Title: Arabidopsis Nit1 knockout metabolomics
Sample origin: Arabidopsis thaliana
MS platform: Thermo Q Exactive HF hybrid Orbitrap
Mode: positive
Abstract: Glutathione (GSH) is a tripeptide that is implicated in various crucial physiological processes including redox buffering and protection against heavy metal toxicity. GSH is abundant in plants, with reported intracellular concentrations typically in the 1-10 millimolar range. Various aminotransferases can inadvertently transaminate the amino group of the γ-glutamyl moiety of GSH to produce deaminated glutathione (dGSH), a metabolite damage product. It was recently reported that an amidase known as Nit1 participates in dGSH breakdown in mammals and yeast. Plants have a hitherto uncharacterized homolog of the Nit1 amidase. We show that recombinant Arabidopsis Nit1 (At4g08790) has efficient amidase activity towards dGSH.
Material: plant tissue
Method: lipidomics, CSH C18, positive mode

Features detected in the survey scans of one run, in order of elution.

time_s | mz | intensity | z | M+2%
396 | 410.779 | 5.7e5 | 2 | -
396 | 429.316 | 4.9e5 | 1 | -
396 | 982.258 | 3.6e5 | 1 | 69
396 | 848.660 | 3.0e6 | 1 | 18
396 | 826.678 | 2.1e6 | 1 | 19
396 | 551.426 | 5.8e5 | 1 | -
397 | 327.305 | 7.3e5 | 1 | -
397 | 842.566 | 6.4e5 | 1 | -
397 | 704.609 | 5.0e5 | - | -
397 | 141.001 | 3.3e6 | - | -
397 | 562.536 | 1.7e6 | 1 | 10
397 | 820.585 | 1.6e6 | 1 | 15
397 | 585.502 | 1.1e6 | 1 | 13
397 | 822.644 | 8.2e5 | 1 | -
397 | 940.726 | 6.4e5 | 1 | 16
397 | 285.258 | 5.1e5 | 1 | -
398 | 608.578 | 1.2e6 | 1 | 8
398 | 580.546 | 9.6e5 | 1 | -
399 | 413.267 | 1.4e6 | - | -
399 | 302.145 | 9.5e5 | 1 | -
399 | 629.513 | 8.2e5 | 1 | -
399 | 191.071 | 5.8e5 | - | -
399 | 150.027 | 2.7e6 | - | -
399 | 214.101 | 1.2e6 | - | -
399 | 624.557 | 9.0e5 | 1 | -
399 | 226.952 | 4.5e5 | - | -
400 | 1148.326 | 4.3e5 | 1 | 34
400 | 805.590 | 1.1e6 | 1 | -
400 | 847.575 | 4.0e5 | 1 | 39
400 | 1147.328 | 3.7e5 | - | -
401 | 788.609 | 7.6e5 | - | -
401 | 407.368 | 5.5e5 | 1 | -
401 | 475.431 | 4.6e5 | - | -
401 | 339.305 | 4.5e5 | 1 | -
401 | 767.630 | 1.8e6 | 1 | 25
401 | 766.653 | 1.3e6 | - | -
401 | 811.673 | 7.9e5 | - | -
401 | 599.483 | 5.3e5 | 1 | -
401 | 214.101 | 1.2e6 | - | -
401 | 151.076 | 4.5e5 | - | -
401 | 667.546 | 4.3e5 | 1 | -
401 | 748.616 | 3.7e5 | - | -
402 | 191.107 | 1.2e6 | - | -
402 | 982.259 | 4.6e5 | 1 | 77
402 | 480.514 | 1.5e6 | 1 | -
402 | 191.071 | 6.3e5 | - | -
402 | 1029.702 | 5.9e5 | - | -
402 | 205.123 | 5.2e5 | - | -
402 | 1022.743 | 5.0e5 | 1 | 69
403 | 812.619 | 2.5e6 | 1 | 14
403 | 925.546 | 1.8e6 | 1 | 22
403 | 236.168 | 1.6e6 | - | -
403 | 708.651 | 1.3e6 | 1 | -
403 | 478.390 | 1.1e6 | 1 | 5
403 | 816.648 | 8.7e5 | 1 | -
403 | 885.554 | 8.7e5 | 1 | -
403 | 887.567 | 7.2e5 | 1 | -
403 | 921.574 | 6.6e5 | 1 | 13
403 | 492.441 | 5.6e5 | - | -
403 | 693.565 | 4.4e5 | 1 | -
403 | 907.535 | 4.1e5 | 1 | -
403 | 419.352 | 2.0e6 | 1 | -
403 | 531.478 | 1.4e6 | 1 | -
403 | 137.123 | 6.5e5 | - | -
403 | 553.461 | 5.6e5 | 1 | -
403 | 575.516 | 5.2e5 | - | -
403 | 137.127 | 4.4e5 | - | -
404 | 165.128 | 7.4e5 | - | -
404 | 692.599 | 4.6e5 | 1 | -
404 | 882.644 | 3.5e5 | 1 | -
405 | 889.747 | 4.6e5 | 1 | -
405 | 211.168 | 3.6e5 | - | -
405 | 909.602 | 3.5e5 | - | -
405 | 214.149 | 3.5e5 | - | -
407 | 591.497 | 2.5e6 | 1 | 11
407 | 907.596 | 2.1e6 | 1 | -
407 | 891.541 | 2.1e6 | 1 | -
407 | 586.541 | 2.0e6 | 1 | 8
407 | 551.504 | 1.3e6 | 1 | -
407 | 380.280 | 5.0e5 | - | -
407 | 959.663 | 4.8e5 | 1 | -
407 | 934.657 | 4.2e5 | 1 | -
407 | 410.778 | 4.1e5 | 2 | -
407 | 924.630 | 5.6e5 | 1 | 38
409 | 491.446 | 1.1e6 | 1 | -
410 | 411.786 | 8.2e5 | - | -
410 | 214.147 | 4.1e5 | - | -
410 | 214.070 | 3.6e5 | - | -
410 | 693.565 | 2.5e6 | 1 | 11
410 | 640.589 | 1.4e6 | 1 | 11
410 | 552.433 | 9.3e5 | - | -
410 | 688.610 | 8.1e5 | 1 | -
410 | 577.520 | 6.3e5 | 1 | -
410 | 313.274 | 5.7e5 | 1 | -
410 | 633.487 | 5.6e5 | 1 | -
411 | 339.290 | 4.2e5 | - | -
411 | 749.624 | 4.2e5 | - | -
412 | 842.665 | 1.1e6 | 1 | -
412 | 872.637 | 2.4e6 | 1 | 17
412 | 894.620 | 1.2e6 | 1 | 16
